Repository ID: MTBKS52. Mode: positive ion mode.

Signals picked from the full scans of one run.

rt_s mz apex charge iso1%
836 137.972 9.1e0 - -
836 663.464 8.1e0 - -
836 570.454 1.1e1 - -
837 658.521 1.2e1 - -
837 182.969 3.3e1 - -
838 417.238 1.2e1 - -
838 140.997 4.4e1 - -
838 137.968 1.5e1 - -
839 141.984 3.4e1 - -
839 102.135 6.1e0 - -
839 243.887 4.2e1 - -
839 156.987 1.2e1 - -
840 313.912 1.1e1 - -
840 663.457 8.1e0 - -
840 100.957 7.3e0 - -
840 158.001 7.1e0 - -
841 112.518 3.9e1 - -
841 142.992 2.1e1 - -
841 113.965 1.7e1 - -
841 466.435 1.3e1 - -
841 102.126 9.1e0 - -
842 101.010 1.3e1 - -
842 100.964 6.1e0 - -
842 790.614 1.0e1 - -
843 100.013 2.2e1 - -
843 183.968 1.2e1 - -
843 101.970 5.5e0 - -
843 145.956 2.5e1 - -
843 274.887 7.9e0 - -
844 117.966 1.3e1 - -
844 101.074 1.9e1 - -
844 185.985 1.1e1 - -
844 149.029 5.1e0 - -
845 114.017 1.6e1 - -
845 526.436 1.1e1 - -
845 464.429 5.1e0 - -
846 487.360 1.0e1 - -
846 378.364 1.1e1 - -
847 182.968 3.5e1 1 23
847 478.444 1.2e1 - -
847 576.550 8.1e0 - -
847 702.543 1.5e1 - -
847 101.968 1.3e1 - -
847 156.994 1.0e1 - -
847 137.965 9.1e0 - -
847 130.968 6.1e0 - -
848 101.009 1.1e1 - -
848 337.287 8.1e0 - -
848 465.268 5.1e0 - -
849 145.960 2.9e1 - -
850 295.900 6.1e0 - -
850 508.518 5.1e0 - -
850 622.635 1.0e1 - -
851 113.016 3.0e1 - -
851 138.981 1.2e1 - -
851 272.882 6.1e0 - -
851 113.964 1.5e1 - -
851 158.964 1.3e1 - -
851 606.605 7.1e0 - -
851 110.521 6.1e0 - -
852 100.013 2.2e1 - -
852 113.969 1.5e1 - -
852 101.012 1.1e1 - -
852 422.386 1.4e1 - -
852 154.968 1.4e1 - -
853 223.989 3.3e1 - -
853 604.588 1.1e1 - -
853 114.021 8.7e0 - -
853 476.433 5.1e0 - -
854 596.621 8.1e0 - -
854 480.468 7.1e0 - -
854 284.916 2.3e1 - -
854 481.454 6.1e0 - -
854 167.991 5.8e0 - -
855 101.509 1.7e1 - -
855 182.968 4.5e1 - -
855 245.886 2.7e1 - -
855 399.318 8.5e0 - -
856 113.517 6.1e0 - -
856 102.088 1.1e1 - -
856 102.129 1.0e1 - -
856 103.962 5.1e0 - -
857 144.989 1.4e1 - -
857 518.471 9.1e0 - -
857 141.000 3.9e1 - -
857 337.279 8.1e0 - -
858 158.969 1.9e1 - -
858 526.444 1.6e1 - -
858 482.392 1.0e1 - -
858 620.600 7.1e0 - -
858 140.470 7.1e0 - -
858 672.414 6.1e0 - -
858 572.524 5.1e0 - -
859 115.968 2.9e1 - -
859 110.020 2.4e1 - -
859 245.880 2.4e1 - -
859 223.995 2.0e1 - -
859 125.972 1.0e1 - -
859 285.916 6.1e0 - -
859 112.081 6.1e0 - -
859 158.991 5.4e0 - -
860 313.912 1.2e1 - -
860 590.567 1.1e1 - -
860 167.999 6.1e0 - -
861 102.133 1.4e1 - -
861 286.913 1.6e1 - -
861 570.469 1.1e1 - -
861 102.094 8.0e0 - -
861 112.104 6.1e0 - -
862 141.992 3.2e1 - -
862 378.353 8.1e0 - -
863 145.958 2.4e1 - -
863 588.546 1.1e1 - -
863 490.429 8.1e0 - -
863 140.996 3.7e1 - -
863 578.564 1.0e1 - -
863 146.991 5.1e0 - -
864 182.966 4.2e1 - -
864 466.439 1.7e1 - -
864 592.585 1.3e1 - -
865 241.889 2.1e1 - -
865 378.360 1.4e1 - -
865 546.500 8.1e0 - -
866 142.996 2.4e1 - -
866 137.970 1.3e1 - -
867 566.562 1.3e1 - -
867 101.965 8.1e0 - -
867 153.966 6.5e0 - -
867 141.000 4.1e1 - -
867 590.556 7.1e0 - -
868 596.623 1.3e1 - -
868 141.988 3.2e1 - -
868 526.547 8.1e0 - -
869 142.993 2.6e1 - -
869 138.976 1.3e1 - -
869 245.886 2.9e1 - -
869 102.092 8.1e0 - -
869 100.959 8.1e0 - -
869 138.987 7.5e0 - -
870 606.604 1.3e1 - -
870 125.974 8.1e0 - -
870 285.917 6.1e0 - -
870 338.350 1.2e1 - -
870 536.519 7.1e0 - -
871 100.955 5.1e0 - -
871 115.966 2.0e1 - -
871 114.017 1.4e1 - -
871 538.531 1.4e1 - -
871 664.721 7.1e0 - -
872 606.594 1.3e1 - -
872 101.014 1.8e1 - -
873 165.993 1.7e1 - -
873 492.466 1.3e1 - -
873 454.440 1.0e1 - -
873 493.462 8.1e0 - -
873 616.591 8.1e0 - -
873 656.620 7.1e0 - -
873 540.560 1.1e1 - -
873 112.114 6.1e0 - -
873 182.196 5.1e0 - -
874 141.958 2.1e1 - -
874 156.988 9.7e0 - -
874 678.696 6.1e0 - -
874 146.980 7.1e0 - -
875 113.965 1.6e1 - -
875 594.606 1.4e1 - -
875 338.349 1.2e1 - -
875 640.163 5.1e0 - -
875 494.479 1.7e1 - -
876 145.961 2.8e1 - -
876 142.992 2.3e1 - -
876 536.521 1.1e1 - -
876 608.603 1.1e1 - -
876 149.028 9.1e0 - -
876 572.510 8.1e0 - -
876 241.892 2.1e1 - -
876 610.630 1.5e1 - -
876 620.625 1.2e1 - -
876 702.525 1.1e1 - -
876 544.478 8.1e0 - -
876 551.550 8.1e0 - -
877 256.269 4.6e1 - -
877 602.586 1.1e1 - -
877 537.529 6.5e0 - -
877 112.090 5.1e0 - -
877 154.973 9.7e0 - -
877 642.599 8.1e0 - -
877 507.477 7.1e0 - -
878 596.608 1.2e1 - -
878 630.605 1.2e1 - -
878 114.014 9.1e0 - -
878 714.687 5.1e0 - -
879 367.633 9.1e0 - -
879 672.666 8.8e0 - -
879 290.613 5.1e0 - -
880 654.338 3.2e1 - -
880 659.301 1.9e1 - -
880 552.547 1.5e1 - -
880 101.009 1.5e1 - -
880 117.961 1.2e1 - -
